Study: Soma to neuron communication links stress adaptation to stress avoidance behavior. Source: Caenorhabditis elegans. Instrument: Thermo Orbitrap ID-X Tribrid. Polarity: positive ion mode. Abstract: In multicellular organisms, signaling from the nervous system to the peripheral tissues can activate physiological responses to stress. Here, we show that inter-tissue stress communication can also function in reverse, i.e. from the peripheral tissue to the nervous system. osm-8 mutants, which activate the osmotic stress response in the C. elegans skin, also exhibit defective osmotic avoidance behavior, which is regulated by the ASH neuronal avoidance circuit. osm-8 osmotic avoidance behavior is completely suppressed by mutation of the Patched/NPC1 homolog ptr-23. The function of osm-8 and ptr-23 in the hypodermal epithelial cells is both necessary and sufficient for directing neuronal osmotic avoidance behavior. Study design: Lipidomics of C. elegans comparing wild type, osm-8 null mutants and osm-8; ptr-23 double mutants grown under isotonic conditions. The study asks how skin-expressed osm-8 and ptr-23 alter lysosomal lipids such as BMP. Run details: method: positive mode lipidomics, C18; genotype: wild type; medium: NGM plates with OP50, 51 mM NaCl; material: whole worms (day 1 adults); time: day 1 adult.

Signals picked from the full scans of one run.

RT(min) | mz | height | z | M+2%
6.27 | 319.3358 | 3.7e5 | - | -
6.27 | 341.1568 | 2.7e5 | - | -
6.27 | 808.4882 | 2.5e5 | 1 | -
6.27 | 960.1117 | 2.4e5 | 2 | -
6.27 | 295.1150 | 2.4e5 | - | -
6.27 | 383.1675 | 2.0e5 | - | -
6.27 | 367.1725 | 2.0e5 | - | -
6.30 | 852.5743 | 2.4e6 | 1 | 17
6.30 | 383.3307 | 1.1e6 | 1 | -
6.30 | 834.5633 | 8.8e5 | 1 | -
6.30 | 824.5777 | 6.4e5 | 1 | -
6.30 | 376.2329 | 4.8e5 | - | -
6.30 | 442.4252 | 4.5e5 | 1 | -
6.30 | 365.3201 | 2.5e5 | - | -
6.32 | 786.5063 | 6.2e5 | 1 | -
6.32 | 364.2329 | 5.3e5 | - | -
6.32 | 390.2486 | 4.5e5 | 1 | -
6.32 | 306.1911 | 3.3e5 | - | -
6.35 | 804.5746 | 5.2e5 | 1 | -
6.38 | 748.4902 | 2.9e5 | - | -
6.40 | 448.2904 | 3.8e5 | - | -
6.40 | 488.3944 | 3.8e5 | 1 | -
6.40 | 465.3181 | 3.3e5 | - | -
6.40 | 700.4910 | 3.0e5 | - | -
6.40 | 419.3153 | 2.8e5 | 1 | -
6.43 | 460.3631 | 1.4e6 | 1 | -
6.43 | 818.4963 | 4.3e5 | 1 | -
6.43 | 345.3361 | 2.4e5 | - | -
6.45 | 758.4750 | 1.3e6 | 1 | 19
6.45 | 798.5039 | 1.2e6 | 1 | -
6.45 | 486.4515 | 5.5e5 | - | -
6.45 | 411.3831 | 5.2e5 | - | -
6.45 | 312.3259 | 4.7e5 | - | -
6.45 | 842.5899 | 4.6e5 | 1 | -
6.45 | 802.5955 | 3.6e5 | 1 | -
6.48 | 812.5435 | 4.0e5 | 1 | -
6.50 | 884.5904 | 2.6e6 | - | -
6.50 | 886.5964 | 6.0e5 | - | -
6.50 | 538.3867 | 5.3e5 | - | -
6.50 | 837.5276 | 4.7e5 | - | -
6.50 | 864.4938 | 3.1e5 | - | -
6.53 | 826.5776 | 2.2e6 | - | -
6.53 | 1252.3003 | 4.0e5 | - | -
6.53 | 688.4907 | 2.2e5 | - | -
6.55 | 1250.2928 | 4.6e5 | 2 | -
6.55 | 927.6574 | 3.3e5 | 1 | -
6.55 | 825.9023 | 2.4e5 | - | -
6.58 | 826.4709 | 1.4e6 | 1 | -
6.58 | 838.5581 | 1.3e6 | 1 | -
6.58 | 826.6333 | 4.9e5 | - | -
6.58 | 838.0285 | 4.7e5 | 2 | -
6.58 | 826.6179 | 4.4e5 | - | -
6.58 | 338.3414 | 3.3e5 | - | -
6.60 | 383.3881 | 2.4e6 | 1 | -
6.60 | 913.6414 | 4.6e5 | 1 | -
6.60 | 846.0138 | 3.4e5 | - | -
6.60 | 825.8912 | 3.2e5 | - | -
6.60 | 943.6522 | 3.2e5 | 1 | -
6.63 | 826.4420 | 4.2e5 | - | -
6.63 | 365.3776 | 2.2e5 | - | -
6.65 | 846.5633 | 2.2e5 | 1 | -
6.68 | 885.5935 | 1.6e6 | - | -
6.68 | 854.5891 | 3.8e5 | - | -
6.70 | 676.4907 | 4.3e5 | 1 | -
6.70 | 1342.9603 | 3.3e5 | - | -
6.70 | 810.5632 | 3.1e5 | 1 | -
6.70 | 776.5430 | 2.9e5 | - | -
6.70 | 419.3154 | 2.3e5 | - | -
6.70 | 796.5473 | 2.3e5 | 1 | -
6.73 | 840.5741 | 4.4e5 | 1 | -
6.73 | 390.2485 | 2.6e5 | - | -
6.76 | 786.5639 | 2.2e6 | 1 | 10
6.76 | 820.5481 | 9.1e5 | 1 | -
6.76 | 852.5738 | 4.8e5 | 1 | -
6.76 | 774.5276 | 3.5e5 | 1 | -
6.76 | 364.2328 | 2.9e5 | - | -
6.76 | 762.5065 | 2.2e5 | - | -
6.76 | 360.2379 | 1.9e5 | - | -
6.78 | 822.5638 | 1.4e6 | 1 | -
6.78 | 436.3418 | 3.5e5 | - | -
6.78 | 420.2589 | 3.1e5 | - | -
6.78 | 304.1753 | 2.5e5 | - | -
6.78 | 288.1804 | 2.1e5 | - | -
6.78 | 829.5818 | 1.9e5 | - | -
6.81 | 350.2172 | 2.2e5 | - | -
6.83 | 384.3835 | 2.9e5 | - | -
6.83 | 274.1648 | 2.4e5 | - | -
6.83 | 844.6050 | 2.2e5 | - | -
6.86 | 714.5066 | 1.4e6 | 1 | 14
6.86 | 830.5897 | 9.1e5 | 1 | 16
6.86 | 834.5039 | 4.5e5 | 1 | -
6.86 | 870.5750 | 3.7e5 | 1 | -
6.86 | 808.5479 | 3.7e5 | - | -
6.86 | 796.5122 | 2.6e5 | 1 | -
6.86 | 380.2276 | 2.4e5 | - | -
6.88 | 836.5196 | 6.9e5 | 1 | -
6.88 | 774.5051 | 4.5e5 | 1 | -
6.88 | 872.5902 | 3.6e5 | 1 | -
6.88 | 801.5828 | 3.3e5 | - | -
6.88 | 734.4754 | 2.3e5 | 1 | -
